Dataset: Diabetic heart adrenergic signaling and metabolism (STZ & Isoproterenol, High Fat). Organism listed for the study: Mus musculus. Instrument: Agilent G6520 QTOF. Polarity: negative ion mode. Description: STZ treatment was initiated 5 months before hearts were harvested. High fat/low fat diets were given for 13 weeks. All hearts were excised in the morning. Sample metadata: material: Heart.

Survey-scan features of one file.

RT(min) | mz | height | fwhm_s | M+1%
0.77 | 156.940 | 6.7e2 | 33 | -
0.79 | 174.940 | 8.9e2 | 10 | -
0.81 | 466.107 | 8.5e2 | 13 | -
0.82 | 389.287 | 1.2e3 | 10 | -
0.84 | 265.013 | 8.4e2 | 30 | -
0.86 | 272.087 | 7.5e2 | 30 | -
0.86 | 234.907 | 6.7e2 | 6 | -
0.87 | 332.251 | 8.2e2 | 13 | -
0.87 | 195.897 | 8.2e2 | 10 | -
0.89 | 327.012 | 1.1e3 | 43 | -
0.89 | 209.057 | 9.3e2 | 9 | -
0.89 | 290.045 | 7.6e2 | 33 | -
0.89 | 276.918 | 6.5e2 | 43 | -
0.92 | 176.889 | 9.7e2 | 21 | -
0.92 | 152.930 | 8.0e2 | 42 | -
0.92 | 318.132 | 7.2e2 | 24 | -
0.92 | 174.945 | 6.9e2 | 11 | -
0.94 | 407.138 | 1.1e3 | 62 | -
0.94 | 444.113 | 8.2e2 | 21 | -
0.94 | 261.042 | 7.0e2 | 106 | -
0.99 | 336.881 | 1.1e3 | 75 | -
1.01 | 636.184 | 1.1e3 | 56 | -
1.01 | 290.043 | 8.5e2 | 11 | -
1.02 | 262.997 | 8.9e2 | 10 | -
1.02 | 339.016 | 6.7e2 | 53 | -
1.06 | 638.184 | 6.4e2 | 63 | -
1.09 | 288.897 | 8.3e2 | 6 | -
1.09 | 291.079 | 6.4e2 | 10 | -
1.11 | 422.207 | 7.2e2 | 8 | -
1.11 | 256.221 | 7.2e2 | 19 | -
1.12 | 329.077 | 6.7e2 | 24 | -
1.14 | 132.859 | 9.7e2 | 99 | -
1.14 | 199.791 | 6.7e2 | 8 | -
1.20 | 262.993 | 1.1e3 | 41 | -
1.20 | 174.046 | 1.0e3 | 9 | -
1.22 | 422.210 | 7.6e2 | 66 | -
1.22 | 466.112 | 7.2e2 | 10 | -
1.24 | 290.048 | 8.2e2 | 30 | -
1.25 | 345.071 | 1.1e3 | 32 | -
1.25 | 230.975 | 6.6e2 | 12 | -
